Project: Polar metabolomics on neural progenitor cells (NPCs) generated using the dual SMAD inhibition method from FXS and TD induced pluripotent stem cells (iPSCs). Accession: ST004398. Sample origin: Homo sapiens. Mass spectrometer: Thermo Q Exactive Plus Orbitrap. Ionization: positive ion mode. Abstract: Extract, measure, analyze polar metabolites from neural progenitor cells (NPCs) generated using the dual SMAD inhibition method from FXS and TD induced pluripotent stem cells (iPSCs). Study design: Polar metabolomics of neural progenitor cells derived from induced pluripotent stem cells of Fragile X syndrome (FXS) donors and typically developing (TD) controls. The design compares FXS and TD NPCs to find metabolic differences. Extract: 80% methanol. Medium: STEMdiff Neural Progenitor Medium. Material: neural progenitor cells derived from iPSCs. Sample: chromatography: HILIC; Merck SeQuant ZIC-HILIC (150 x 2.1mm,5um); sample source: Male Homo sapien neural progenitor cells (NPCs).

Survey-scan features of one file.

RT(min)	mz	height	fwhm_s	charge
1.97	309.206	1.6e5	7	-
1.97	297.242	1.3e5	9	-
1.97	718.834	1.2e5	10	-
1.97	703.211	1.1e5	9	-
1.99	776.580	6.2e5	14	1
1.99	293.175	5.3e5	10	-
1.99	87.398	3.1e5	17	-
1.99	81.393	2.7e5	13	-
1.99	84.619	2.0e5	17	-
1.99	449.348	1.9e5	9	-
1.99	356.279	1.8e5	6	-
1.99	400.306	1.7e5	7	-
1.99	702.507	1.3e5	9	-
2.02	87.511	5.8e5	23	-
2.02	281.138	4.4e5	10	-
2.02	81.506	4.3e5	17	-
2.02	728.558	4.2e5	34	-
2.02	105.070	3.8e5	11	-
2.02	135.081	3.3e5	10	-
2.02	359.164	2.9e5	9	-
2.02	720.551	2.8e5	13	-
2.02	309.170	2.7e5	9	-
2.02	265.180	2.7e5	7	-
2.02	768.590	2.4e5	11	-
2.02	421.317	2.1e5	9	-
2.02	717.561	2.0e5	9	-
2.02	281.175	1.9e5	10	-
2.02	299.185	1.9e5	6	-
2.02	441.208	1.8e5	6	-
2.02	458.235	1.7e5	6	-
2.02	87.510	1.7e5	14	-
2.02	78.504	1.6e5	13	-
2.02	430.280	1.6e5	10	-
2.02	358.259	1.3e5	6	-
2.02	107.086	1.3e5	9	-
2.04	283.190	3.5e5	9	-
2.04	458.311	3.3e5	10	-
2.04	267.123	2.7e5	9	-
2.04	411.238	2.5e5	7	-
2.04	118.065	2.5e5	14	-
2.04	237.112	2.0e5	6	-
2.04	109.101	1.8e5	18	-
2.04	839.636	1.8e5	14	-
2.04	692.559	1.4e5	9	-
2.06	746.566	5.9e5	24	-
2.06	243.183	2.6e5	6	-
2.06	95.086	1.7e5	14	-
2.06	113.060	1.4e5	7	-
2.06	773.588	1.2e5	13	-
2.09	446.275	2.8e5	10	-
2.09	84.732	1.8e5	14	-
2.09	474.306	1.7e5	7	-
2.09	121.065	1.5e5	7	-
2.11	228.196	4.6e5	21	-
2.11	177.112	4.5e5	11	-
2.11	255.159	4.4e5	9	-
2.11	78.175	4.2e5	17	-
2.11	269.138	3.6e5	9	-
2.11	701.558	2.6e5	9	-
2.11	123.081	1.8e5	17	-
2.13	331.205	6.0e5	8	-
2.13	772.620	5.7e5	24	-
2.13	77.157	4.5e5	16	-
2.13	745.593	3.4e5	34	-
2.13	764.596	2.7e5	10	-
2.13	272.131	1.9e5	6	-
2.16	575.351	6.7e5	10	-
2.16	72.265	6.7e5	13	-
2.16	956.563	6.3e5	11	1
2.16	511.328	4.1e5	11	-
2.16	872.540	4.0e5	10	-
2.16	597.364	3.5e5	14	2
2.16	480.309	3.1e5	10	-
2.16	829.519	2.8e5	7	-
2.16	811.668	2.7e5	26	-
2.16	619.376	2.5e5	13	-
2.18	79.659	6.8e5	6	-
2.18	729.934	4.7e5	16	-
2.18	368.720	4.6e5	8	-
2.18	357.235	4.1e5	10	-
2.18	785.493	3.9e5	11	-
2.18	754.573	3.9e5	34	-
2.18	533.341	3.9e5	8	-
2.18	741.467	3.5e5	8	-
2.18	936.566	3.4e5	8	-
2.18	526.332	3.3e5	8	-
2.18	514.323	3.1e5	14	-
2.18	555.353	3.1e5	8	-
2.18	89.443	2.8e5	10	-
2.18	273.169	2.8e5	7	-
2.18	748.613	2.5e5	30	-
2.20	161.096	5.0e5	10	-
2.20	697.440	4.5e5	7	-
2.20	720.589	4.1e5	30	-
2.20	463.283	4.0e5	11	3
2.20	434.759	3.6e5	13	-
2.20	330.336	3.5e5	13	-
2.20	653.415	3.0e5	6	-
2.23	604.354	6.6e5	13	-
2.23	815.635	5.9e5	33	1
2.23	551.337	5.8e5	17	3
2.23	608.384	5.7e5	10	-
2.23	179.107	5.7e5	10	-
2.23	84.551	5.1e5	13	-
2.23	412.746	5.1e5	11	-
2.23	390.733	5.0e5	10	-
2.23	566.011	4.7e5	17	-
2.23	86.941	4.5e5	14	-
2.23	74.823	4.2e5	7	-
2.23	86.997	3.7e5	11	-
2.23	77.269	3.6e5	7	-
2.23	674.749	3.5e5	14	3
2.23	89.387	3.1e5	11	-
2.23	747.572	3.0e5	31	-
2.23	516.305	2.6e5	14	-
2.23	494.324	2.1e5	7	-
2.25	659.739	6.2e5	16	3
2.25	850.017	5.6e5	13	-
2.25	564.360	5.5e5	10	-
2.25	602.375	4.8e5	13	-
2.25	482.306	4.4e5	7	-
2.25	215.128	3.6e5	6	-
2.25	79.715	3.5e5	10	-
2.25	504.320	3.3e5	10	-
2.25	72.377	3.2e5	13	-
2.25	581.022	3.1e5	11	-
2.28	645.732	6.1e5	14	-
2.28	573.024	5.2e5	16	-
2.28	560.328	4.7e5	7	-
2.28	815.692	4.3e5	30	-
2.28	797.821	4.2e5	10	-
2.28	460.293	3.3e5	7	-
2.28	476.307	3.1e5	7	-
2.28	636.396	3.1e5	10	-
2.28	180.102	2.7e5	8	-
2.28	177.127	2.6e5	7	-
2.28	798.490	2.4e5	11	-
2.28	82.161	2.4e5	11	-
2.28	313.321	2.3e5	14	-
2.30	685.908	6.1e5	13	2
2.30	707.921	4.7e5	14	2
2.30	709.769	4.7e5	10	-
2.30	432.280	4.2e5	7	-
2.30	812.496	2.8e5	11	3
2.32	753.795	4.4e5	16	3
2.32	768.471	4.3e5	11	3
2.32	695.093	4.0e5	9	-
2.32	783.144	3.9e5	7	-
2.32	666.079	2.0e5	9	-
2.32	694.085	2.0e5	13	-
2.35	300.290	5.6e5	16	-
2.35	388.254	4.8e5	9	-
2.35	724.444	4.6e5	9	3
2.35	739.119	4.0e5	10	-
2.35	695.761	3.3e5	9	-
2.35	680.420	3.2e5	7	3
2.35	172.133	2.1e5	189	-
2.37	133.086	1.9e5	13	-
2.37	391.284	1.8e5	158	-
2.37	89.060	1.5e5	11	-
2.39	344.228	5.7e5	9	-
2.39	370.225	2.7e5	6	-
2.39	219.113	2.3e5	6	-
2.39	212.164	2.1e5	10	-
2.42	300.202	6.0e5	7	-
2.42	283.175	3.7e5	7	-
2.44	420.149	6.2e5	6	-
2.44	302.196	6.2e5	4	-
2.44	83.050	6.1e5	7	-
2.44	176.107	5.1e5	6	-
2.44	608.248	4.7e5	6	-
2.44	176.074	4.3e5	6	-
2.44	281.138	4.0e5	7	-
2.44	105.070	3.9e5	7	-
2.44	196.097	3.8e5	7	-
2.44	85.029	3.8e5	7	-
2.44	231.170	3.5e5	4	-
2.44	342.172	3.4e5	4	-
2.44	192.160	2.9e5	6	-
2.44	256.175	2.7e5	6	-
2.44	132.081	2.6e5	4	-
2.44	198.149	2.5e5	4	-
2.44	403.232	2.2e5	187	-
2.44	330.191	2.1e5	6	-
2.44	370.203	1.8e5	6	-
2.44	183.102	1.7e5	13	-
2.44	448.180	1.4e5	13	-
2.44	186.113	1.2e5	10	-
2.46	418.389	5.4e5	11	1
2.46	402.212	3.7e5	6	-
2.46	204.123	2.8e5	4	-
2.46	232.227	2.3e5	14	-
2.46	490.286	2.3e5	6	-
2.46	298.347	2.3e5	24	-
2.46	446.259	1.4e5	6	-
2.46	154.086	1.2e5	26	-
2.49	270.315	2.5e5	188	-
2.49	780.551	1.8e5	16	-
2.49	368.229	1.5e5	13	-
2.49	229.155	1.4e5	16	-
